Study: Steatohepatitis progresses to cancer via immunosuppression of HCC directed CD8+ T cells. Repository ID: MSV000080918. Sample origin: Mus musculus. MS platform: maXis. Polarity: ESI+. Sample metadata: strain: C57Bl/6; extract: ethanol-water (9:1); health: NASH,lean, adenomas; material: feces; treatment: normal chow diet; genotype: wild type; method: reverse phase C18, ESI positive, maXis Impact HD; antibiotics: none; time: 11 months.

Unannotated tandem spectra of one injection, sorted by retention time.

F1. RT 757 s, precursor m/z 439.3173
111.1161 (5), 173.0221 (42), 175.1479 (5), 266.2804 (14), 284.3033 (10), 318.1218 (5), 420.2959 (6), 429.3267 (5), 436.8282 (5), 439.3192 (100)

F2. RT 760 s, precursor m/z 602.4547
204.0985 (7), 264.2670 (5), 323.1499 (9), 348.1544 (6), 446.2709 (5), 502.3286 (5), 516.3329 (7), 599.4526 (7), 600.5551 (6), 602.4525 (100)

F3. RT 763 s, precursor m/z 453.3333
86.0976 (6), 98.9835 (5), 187.0341 (51), 227.1796 (6), 287.8815 (8), 434.4730 (7), 450.3771 (5), 451.2480 (6), 451.3363 (5), 453.3321 (100)

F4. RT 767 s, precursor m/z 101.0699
98.0065 (13), 101.0698 (100)

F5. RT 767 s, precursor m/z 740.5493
86.0948 (3), 124.9982 (3), 184.0710 (100), 185.0763 (5), 306.2780 (19), 307.2848 (3), 535.5128 (3), 681.4884 (9), 737.4976 (3), 740.5529 (13)

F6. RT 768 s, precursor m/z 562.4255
280.1029 (7), 294.1109 (9), 295.1180 (6), 308.1272 (17), 364.1890 (7), 448.2843 (7), 559.4285 (9), 559.5234 (9), 560.4329 (7), 562.4268 (100)

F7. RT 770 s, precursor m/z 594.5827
282.2775 (32), 300.2877 (37), 301.2916 (17), 310.3052 (9), 328.3156 (11), 575.5108 (9), 591.4573 (12), 591.5513 (14), 592.4688 (12), 594.5807 (100)

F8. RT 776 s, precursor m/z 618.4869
202.1198 (6), 308.1262 (5), 336.1659 (5), 602.4600 (16), 603.4613 (7), 604.4710 (7), 615.4921 (17), 616.4833 (15), 616.5693 (5), 618.4893 (100)

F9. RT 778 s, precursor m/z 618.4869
202.1190 (8), 308.1271 (9), 324.1638 (7), 352.1881 (10), 574.4222 (7), 602.4539 (14), 603.4659 (8), 615.4932 (16), 616.4700 (7), 618.4851 (100)

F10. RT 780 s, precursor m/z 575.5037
121.0986 (6), 145.1664 (4), 147.1138 (6), 280.2632 (18), 355.2821 (4), 572.5212 (6), 573.3972 (5), 573.5002 (6), 573.5385 (5), 575.5023 (100)

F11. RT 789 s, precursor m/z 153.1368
83.0575 (6), 153.1360 (100)

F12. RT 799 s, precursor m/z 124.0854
123.0906 (14), 123.9632 (8), 124.0347 (3), 124.0858 (100)

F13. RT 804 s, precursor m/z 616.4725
149.0951 (9), 201.1117 (25), 204.0987 (8), 216.1357 (40), 217.1435 (26), 337.1694 (5), 362.1722 (7), 530.3608 (5), 586.4277 (6), 616.4717 (100)

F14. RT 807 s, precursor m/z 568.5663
282.2797 (49), 283.2812 (13), 299.3044 (5), 300.2865 (24), 310.3096 (29), 311.3145 (8), 328.3201 (9), 565.5657 (26), 566.5693 (14), 568.5686 (100)

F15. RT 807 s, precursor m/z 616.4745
149.0958 (5), 201.1144 (11), 204.0995 (8), 216.1352 (13), 217.1437 (7), 337.1645 (6), 348.1550 (6), 362.1725 (5), 377.1971 (6), 616.4719 (100)

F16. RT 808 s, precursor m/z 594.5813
135.1156 (11), 264.2661 (11), 282.2755 (21), 300.2882 (19), 308.1282 (11), 310.3088 (14), 328.3188 (11), 591.4615 (73), 592.4722 (30), 594.5813 (100)

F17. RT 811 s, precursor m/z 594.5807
186.0927 (10), 282.2781 (34), 300.2876 (26), 310.3076 (22), 311.3109 (15), 328.3246 (12), 576.4343 (34), 592.4671 (35), 592.5359 (21), 594.5816 (100)

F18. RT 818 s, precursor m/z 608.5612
102.0540 (22), 262.2501 (13), 280.2614 (15), 310.3093 (29), 322.2721 (26), 327.2354 (15), 340.2801 (60), 605.4215 (19), 606.5484 (100), 608.5587 (92)

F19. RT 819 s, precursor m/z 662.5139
149.0945 (8), 202.1268 (7), 248.1267 (71), 249.1297 (12), 644.5044 (44), 645.5083 (21), 659.5520 (19), 660.5039 (10), 660.5433 (10), 662.5120 (100)

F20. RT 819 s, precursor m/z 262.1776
131.0504 (9), 194.0099 (10), 210.8832 (10), 230.8716 (8), 237.9981 (9), 238.8812 (17), 246.1460 (5), 260.1652 (16), 262.1784 (100)

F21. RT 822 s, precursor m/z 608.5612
102.0505 (19), 262.2502 (36), 280.2594 (21), 310.3094 (28), 340.2767 (37), 605.4147 (18), 605.5054 (10), 606.4963 (18), 606.5441 (78), 608.5648 (100)

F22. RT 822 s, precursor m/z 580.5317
280.2581 (27), 281.2522 (8), 282.2793 (7), 284.2921 (15), 298.2707 (8), 322.2879 (8), 340.2901 (12), 577.4697 (13), 578.4742 (13), 580.5277 (100)

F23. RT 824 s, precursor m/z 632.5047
151.0718 (7), 202.1200 (11), 310.1415 (7), 330.2469 (10), 418.2511 (9), 474.3141 (11), 586.4409 (12), 587.4364 (10), 629.5181 (21), 632.5018 (100)

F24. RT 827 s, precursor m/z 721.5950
184.0709 (5), 285.2523 (2), 364.2580 (2), 497.3466 (2), 661.6059 (2), 679.4562 (2), 718.5784 (5), 719.5032 (2), 719.5778 (4), 721.5961 (100)

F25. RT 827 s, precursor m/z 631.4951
306.1226 (16), 362.1765 (18), 418.2437 (58), 474.3134 (76), 530.3839 (55), 531.3765 (33), 586.4412 (100), 587.4455 (51), 616.4674 (17), 629.5062 (21)

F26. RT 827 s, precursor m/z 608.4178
262.2514 (14), 263.2450 (7), 280.2596 (21), 310.3055 (8), 322.2655 (7), 340.2821 (16), 355.3429 (5), 605.5159 (6), 606.5431 (52), 608.4207 (100)

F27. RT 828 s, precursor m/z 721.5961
95.0821 (2), 184.0703 (6), 353.2690 (2), 361.2684 (4), 681.4852 (2), 718.5468 (2), 718.5740 (2), 719.5217 (2), 719.5762 (2), 721.5945 (100)

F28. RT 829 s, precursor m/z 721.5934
184.0712 (4), 267.2666 (2), 353.2571 (2), 361.2754 (2), 681.4925 (3), 685.4358 (2), 718.5750 (3), 719.5745 (1), 719.6249 (2), 721.5946 (100)

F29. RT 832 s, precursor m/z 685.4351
282.2747 (6), 354.3043 (3), 560.5063 (6), 561.4986 (2), 665.6301 (2), 666.4586 (2), 682.6445 (7), 683.5532 (2), 683.6315 (4), 685.4362 (100)

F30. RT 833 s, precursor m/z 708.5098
383.1384 (18), 439.2039 (24), 495.2646 (66), 551.3277 (41), 552.3309 (19), 607.3892 (50), 608.3845 (21), 663.4541 (69), 664.4560 (29), 708.5114 (100)

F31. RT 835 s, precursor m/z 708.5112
383.1408 (32), 439.2039 (54), 495.2655 (89), 551.3295 (71), 552.3281 (32), 607.3899 (79), 608.3974 (27), 663.4531 (71), 664.4588 (31), 708.5112 (100)

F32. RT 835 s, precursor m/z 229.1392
104.9529 (9), 117.9799 (7), 121.9731 (8), 145.9527 (15), 145.9779 (13), 185.0862 (9), 185.8805 (10), 186.9777 (14), 229.1389 (100)

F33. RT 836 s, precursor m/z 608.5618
262.2478 (8), 263.2528 (9), 280.2579 (21), 322.2748 (26), 340.2812 (36), 605.4153 (9), 606.4229 (7), 606.4838 (10), 606.5482 (74), 608.5592 (100)

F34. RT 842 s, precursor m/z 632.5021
201.1126 (43), 202.1165 (16), 216.1363 (100), 217.1450 (32), 338.1729 (8), 415.3525 (31), 416.3614 (16), 616.4718 (8), 630.5304 (12), 632.4993 (80)

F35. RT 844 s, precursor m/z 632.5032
201.1112 (22), 202.1213 (17), 216.1366 (70), 217.1419 (34), 218.1497 (11), 366.2067 (9), 415.3532 (30), 416.3551 (9), 630.5025 (10), 632.5037 (100)

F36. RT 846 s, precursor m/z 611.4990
102.0553 (11), 103.0590 (6), 262.2545 (17), 280.2638 (8), 282.2775 (6), 340.2833 (30), 354.3316 (6), 608.5630 (56), 609.5573 (33), 611.4972 (100)

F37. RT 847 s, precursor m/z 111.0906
91.0167 (13), 111.0906 (100)

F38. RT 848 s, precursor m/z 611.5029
102.0547 (11), 262.2501 (7), 268.3004 (4), 280.2616 (8), 322.2745 (9), 340.2808 (23), 608.5676 (54), 609.3499 (5), 609.5633 (40), 611.5007 (100)

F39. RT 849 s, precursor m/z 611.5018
102.0558 (5), 262.2499 (21), 263.2540 (3), 280.2595 (9), 298.2714 (3), 340.2842 (26), 341.2838 (5), 608.5587 (36), 609.5589 (15), 611.4996 (100)

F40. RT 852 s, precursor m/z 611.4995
262.2528 (9), 280.2562 (5), 322.2723 (9), 340.2831 (21), 341.2882 (5), 608.5126 (7), 608.5638 (54), 609.4067 (4), 609.5634 (33), 611.5012 (100)

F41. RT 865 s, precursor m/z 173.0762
130.0605 (4), 131.0814 (7), 149.0683 (5), 173.0752 (100)

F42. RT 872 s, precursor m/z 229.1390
119.9787 (8), 147.0749 (4), 147.0898 (4), 147.9470 (4), 163.9654 (17), 200.9612 (4), 211.1195 (3), 227.2047 (3), 229.1399 (100)

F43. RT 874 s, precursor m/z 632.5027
151.0732 (3), 202.1201 (5), 310.1404 (4), 338.1777 (4), 350.1734 (3), 366.2059 (6), 367.2081 (2), 616.4752 (19), 617.4778 (10), 632.5034 (100)

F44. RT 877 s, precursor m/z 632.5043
151.0737 (4), 202.1242 (8), 226.9493 (5), 338.1751 (3), 349.1762 (4), 350.1758 (5), 616.4756 (37), 617.4744 (13), 618.4777 (5), 632.5048 (100)

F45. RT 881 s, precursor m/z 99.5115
78.9795 (5), 88.0032 (46), 89.0037 (6), 92.9995 (6), 93.0262 (5), 97.0102 (100), 98.0079 (16)

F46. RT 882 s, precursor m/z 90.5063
74.9403 (4), 77.9981 (6), 78.9985 (25), 87.0001 (7), 88.0032 (100), 89.0012 (10)

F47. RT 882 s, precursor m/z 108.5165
77.9998 (8), 78.0768 (6), 83.9483 (6), 87.0041 (100), 88.0034 (13), 89.0052 (5), 96.0085 (38), 98.0128 (91), 98.9482 (7), 106.0113 (9)

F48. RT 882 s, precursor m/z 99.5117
78.9985 (34), 79.9960 (8), 87.0040 (17), 88.0035 (67), 89.0010 (12), 90.0015 (6), 96.0066 (19), 97.0086 (100), 97.1061 (6), 98.0071 (51)

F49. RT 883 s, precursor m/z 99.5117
74.9374 (4), 76.9340 (4), 77.9994 (3), 78.9986 (12), 87.0049 (23), 88.0041 (65), 89.0024 (10), 96.0098 (13), 97.0090 (100), 98.0065 (20)

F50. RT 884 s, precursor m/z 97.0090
77.9999 (52), 87.0042 (100), 97.0081 (47)

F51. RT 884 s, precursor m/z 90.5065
77.9978 (12), 78.9994 (6), 79.0191 (2), 80.0000 (4), 83.9940 (1), 87.0042 (100), 88.0042 (48), 88.0234 (7), 89.0026 (9)

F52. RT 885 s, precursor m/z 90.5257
77.9997 (11), 79.0183 (5), 80.9940 (1), 87.0040 (100), 88.0046 (28), 88.0211 (6), 88.9328 (1)

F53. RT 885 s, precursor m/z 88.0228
77.9995 (83), 82.9972 (9), 84.0136 (8), 85.0079 (10), 86.0057 (100)

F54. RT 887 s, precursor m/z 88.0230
77.0010 (12), 77.9986 (100), 78.0507 (9), 85.0087 (7), 86.0076 (60)

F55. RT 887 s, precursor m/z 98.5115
77.9999 (9), 82.9957 (2), 83.9962 (2), 86.0066 (8), 87.0037 (100), 88.0030 (17), 90.9530 (2), 95.8768 (2), 96.0085 (43), 97.0089 (11)

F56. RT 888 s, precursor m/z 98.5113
77.9989 (19), 82.9968 (3), 83.9947 (3), 86.0027 (3), 87.0037 (100), 88.0057 (10), 88.0408 (3), 95.0112 (9), 96.0088 (61), 97.0092 (17)

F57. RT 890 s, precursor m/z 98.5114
77.0034 (3), 77.9985 (18), 82.9957 (2), 86.0100 (5), 87.0037 (100), 88.0221 (2), 90.9474 (4), 95.0109 (6), 96.0089 (71), 97.0097 (10)

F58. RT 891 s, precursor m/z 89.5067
77.0030 (1), 77.9988 (18), 78.9989 (1), 82.9957 (1), 86.0064 (8), 87.0037 (100), 88.0026 (2)

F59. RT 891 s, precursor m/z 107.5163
74.9742 (9), 75.0087 (15), 84.0132 (10), 84.0566 (9), 86.0064 (100), 87.0037 (44), 88.9516 (10), 93.0197 (26), 95.0110 (56), 96.0052 (13)

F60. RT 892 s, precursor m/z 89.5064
77.0011 (1), 77.9988 (11), 82.9962 (3), 86.0062 (9), 87.0037 (100)

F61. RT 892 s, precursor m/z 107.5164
77.0014 (35), 86.0062 (100), 87.0038 (46), 89.9626 (20), 93.0199 (55), 95.0106 (93), 96.0057 (18), 97.9509 (18), 98.0134 (13), 105.0317 (15)

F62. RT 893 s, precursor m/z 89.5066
77.9987 (13), 82.9967 (2), 86.0069 (6), 87.0038 (100)

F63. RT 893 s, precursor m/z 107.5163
77.0013 (20), 81.9986 (7), 86.0065 (100), 86.9733 (6), 87.0031 (11), 88.9783 (7), 93.0193 (18), 95.0129 (12), 96.0080 (14), 97.9509 (15)

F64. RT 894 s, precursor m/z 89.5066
77.0017 (1), 77.9988 (12), 86.0060 (6), 87.0040 (100)

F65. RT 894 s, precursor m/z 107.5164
77.0006 (16), 82.9862 (20), 84.0146 (14), 86.0069 (90), 92.0041 (12), 93.0205 (42), 95.0120 (100), 95.0708 (12), 97.9567 (30), 98.9543 (11)

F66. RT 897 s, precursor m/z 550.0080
113.9631 (7), 115.9582 (29), 133.9683 (9), 184.9454 (5), 236.9577 (5), 517.9769 (5), 526.9913 (100), 527.4955 (18), 527.9893 (7), 538.5042 (7)

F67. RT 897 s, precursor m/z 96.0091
76.9090 (2), 77.9992 (12), 81.9370 (2), 85.0042 (2), 86.0067 (10), 87.0043 (100), 87.0467 (2), 87.0909 (2), 90.9482 (11), 96.0091 (35)

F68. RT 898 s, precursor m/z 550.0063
115.9578 (21), 133.9678 (14), 526.4874 (10), 526.9915 (90), 527.4930 (22), 528.0008 (13), 537.5078 (11), 538.5001 (100), 539.0044 (28), 539.5026 (11)

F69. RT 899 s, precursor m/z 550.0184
115.9586 (23), 133.9680 (8), 525.9932 (9), 526.9938 (94), 527.4941 (34), 527.9973 (9), 537.5074 (9), 538.4998 (100), 539.0023 (23), 539.5080 (16)

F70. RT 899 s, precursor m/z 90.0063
77.9989 (25), 81.9359 (1), 82.9981 (3), 86.0064 (20), 87.0040 (100), 88.0018 (3)

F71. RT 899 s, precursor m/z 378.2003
100.9707 (15), 146.9888 (12), 165.0338 (16), 308.9239 (14), 335.1650 (57), 337.1949 (15), 339.1854 (13), 355.1923 (100), 356.1847 (10), 357.1941 (12)

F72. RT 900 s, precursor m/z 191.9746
125.9627 (15), 126.9712 (10), 132.9557 (21), 146.9691 (14), 148.9843 (18), 153.9776 (16), 162.9859 (14), 164.9829 (100), 170.9747 (11), 191.9724 (16)

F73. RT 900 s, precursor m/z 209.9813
84.9592 (100), 113.9656 (44), 125.9854 (80), 126.9888 (18), 130.9630 (32), 144.0026 (17), 148.1201 (17), 167.0194 (17), 186.9307 (17), 203.9380 (20)

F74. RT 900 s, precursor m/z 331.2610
180.8853 (31), 190.8715 (15), 198.9039 (13), 208.8820 (14), 218.8600 (16), 236.8713 (14), 246.8607 (41), 264.8694 (92), 282.8821 (100), 309.9085 (28)

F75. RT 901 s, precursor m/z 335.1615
127.8664 (42), 180.8897 (58), 190.8677 (37), 190.8879 (42), 204.8847 (53), 222.8990 (53), 281.9134 (53), 291.8869 (41), 309.9023 (60), 310.9093 (100)
